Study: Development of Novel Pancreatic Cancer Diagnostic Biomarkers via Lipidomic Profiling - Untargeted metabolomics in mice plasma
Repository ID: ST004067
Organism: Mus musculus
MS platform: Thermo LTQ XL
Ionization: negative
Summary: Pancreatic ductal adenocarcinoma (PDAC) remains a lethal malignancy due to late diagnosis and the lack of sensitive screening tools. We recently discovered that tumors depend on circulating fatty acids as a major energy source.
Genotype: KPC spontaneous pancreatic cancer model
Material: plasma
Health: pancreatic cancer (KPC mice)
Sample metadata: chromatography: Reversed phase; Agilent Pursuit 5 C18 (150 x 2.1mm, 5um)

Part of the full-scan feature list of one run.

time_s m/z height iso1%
447 173.0 3.8e5 -
447 115.3 2.0e5 -
452 669.6 2.4e4 -
453 113.0 5.2e4 -
453 173.1 3.8e4 -
453 698.5 2.5e4 -
456 229.2 2.0e4 -
457 816.6 3.6e4 -
457 77.2 1.7e4 -
458 115.4 2.4e4 -
460 778.6 2.6e4 -
461 878.6 1.7e4 -
462 187.0 1.2e5 -
462 175.0 9.4e4 -
462 207.0 4.1e4 -
468 804.6 7.3e4 47
475 572.4 2.0e4 -
476 854.6 4.5e4 54
476 171.0 1.7e4 -
478 766.5 3.8e4 48
478 160.9 1.5e4 -
479 495.3 3.5e4 -
479 360.3 1.4e4 -
487 743.5 1.8e4 -
489 103.0 1.8e5 -
490 830.6 7.7e4 59
490 742.5 4.1e4 -
491 187.0 1.2e5 -
491 175.0 9.7e4 -
491 207.0 4.0e4 -
491 153.0 2.0e4 -
495 774.5 3.9e4 -
495 239.1 2.9e4 -
495 201.0 2.6e4 -
495 138.0 2.6e4 -
497 187.1 2.9e4 -
499 229.1 3.2e4 -
499 656.6 2.9e4 -
500 157.0 2.7e4 -
504 115.4 3.2e4 -
507 750.5 6.1e4 50
507 103.0 4.9e4 -
507 193.0 4.5e4 -
508 160.9 3.6e4 -
509 146.0 3.8e4 -
510 857.6 3.0e4 -
512 543.5 7.2e4 35
512 856.6 5.2e4 -
512 229.1 2.2e4 -
514 609.6 3.4e4 -
515 229.1 3.4e4 -
515 852.7 2.9e4 -
516 299.3 3.0e4 -
519 271.2 2.9e4 -
519 113.0 2.4e5 -
519 726.5 4.1e4 -
519 181.0 3.8e4 -
519 139.0 3.6e4 -
519 115.4 3.4e4 -
519 285.2 2.7e4 -
520 249.0 4.1e4 -
521 313.3 2.4e4 -
521 243.2 3.1e4 -
523 229.1 3.5e4 -
523 257.2 3.4e4 -
528 187.1 3.9e4 -
528 155.0 3.0e4 -
528 127.0 2.8e4 -
528 131.1 2.4e4 -
531 157.0 5.4e4 -
531 241.1 2.4e4 -
532 250.1 8.8e4 -
532 111.0 6.6e4 -
532 145.1 2.9e4 -
532 199.0 2.6e4 -
534 173.0 3.2e5 -
537 193.0 3.4e4 -
538 175.0 6.1e4 -
538 160.9 4.2e4 -
540 832.6 9.9e4 51
540 103.0 5.4e4 -
540 527.4 3.9e4 -
552 138.0 2.7e4 -
552 241.1 2.5e4 -
558 201.1 3.6e4 -
558 215.1 3.1e4 -
561 157.0 7.1e4 -
561 146.0 3.4e4 -
561 127.0 3.2e4 -
561 138.0 3.0e4 -
561 159.0 2.7e4 -
566 173.1 6.1e4 -
566 187.1 4.4e4 -
566 243.2 3.7e4 -
566 313.3 3.4e4 -
566 145.1 2.8e4 -
567 690.6 7.5e4 56
567 229.2 4.8e4 -
567 257.2 4.4e4 -
567 285.2 4.1e4 -
567 299.3 3.8e4 -
567 271.2 3.7e4 -
576 115.4 4.7e4 -
576 527.4 1.1e5 -
576 115.4 6.0e4 -
576 93.4 3.7e4 -
577 684.6 2.1e5 51
577 854.7 1.5e5 49
577 828.7 9.1e4 47
580 710.6 1.7e5 48
584 146.0 5.5e4 -
584 115.4 4.3e4 -
587 285.2 4.6e4 -
587 271.2 4.4e4 -
587 229.2 4.4e4 -
587 243.2 4.2e4 -
587 313.3 4.0e4 -
587 201.1 3.2e4 -
588 169.0 1.2e5 -
588 139.0 7.4e4 -
588 327.3 3.7e4 -
589 299.3 4.0e4 -
592 571.5 1.7e5 42
592 257.2 4.1e4 -
602 113.0 4.5e5 -
602 249.0 1.8e5 -
602 181.0 1.1e5 -
602 316.9 1.0e5 -
602 239.0 3.8e4 -
602 384.9 3.8e4 -
602 146.0 3.6e4 -
607 155.0 5.9e4 -
607 103.0 3.7e4 -
607 341.3 2.6e4 -
612 138.0 2.3e4 -
619 115.4 3.3e4 -
619 669.6 1.9e4 -
619 171.0 1.8e4 -
620 857.7 8.0e4 55
620 187.1 3.6e4 -
624 111.0 4.3e4 -
624 842.7 2.7e4 -
625 698.6 1.0e5 48
629 201.1 3.2e4 -
630 641.6 3.4e4 -
633 229.2 3.7e4 -
633 313.3 2.8e4 -
634 299.3 3.3e4 -
635 271.2 3.5e4 -
640 666.6 1.6e5 43
640 656.6 4.4e4 -
640 692.6 3.5e5 47
640 682.6 9.0e4 49
652 187.1 2.4e4 -
654 229.2 3.4e4 -
665 201.1 2.2e4 -
668 313.3 2.8e4 -
672 299.3 3.1e4 -
672 327.3 2.4e4 -
673 271.2 3.0e4 -
678 115.4 4.5e4 -
678 285.2 3.0e4 -
679 668.6 4.0e4 -
679 856.7 4.3e4 -
679 175.0 2.7e4 -
682 713.6 7.1e4 -
682 702.6 3.4e4 -
684 712.6 1.4e5 -
693 271.2 2.9e4 -
694 201.1 2.2e4 -
700 680.6 1.5e5 45
700 670.6 5.6e4 -
700 243.2 3.5e4 -
700 285.2 3.4e4 -
703 599.5 3.3e5 41
710 243.2 2.7e4 -
710 115.3 4.1e4 -
710 285.2 3.1e4 -
725 187.0 3.5e4 -
729 157.0 7.4e4 -
729 175.0 4.4e4 -
729 127.0 3.0e4 -
729 105.0 2.8e4 -
731 229.2 2.6e4 -
733 187.1 2.6e4 -
743 613.5 3.3e4 -
747 229.2 2.9e4 -
748 115.3 3.2e4 -
748 243.2 2.7e4 -
748 257.2 2.5e4 -
748 201.1 2.3e4 -
754 115.3 3.6e4 -
755 187.1 2.9e4 -
762 694.6 2.3e5 42
762 684.6 7.9e4 39
763 115.3 3.8e4 -
783 141.0 2.3e4 -
810 173.1 2.7e4 -
816 175.0 1.8e4 -
830 452.9 2.3e4 -
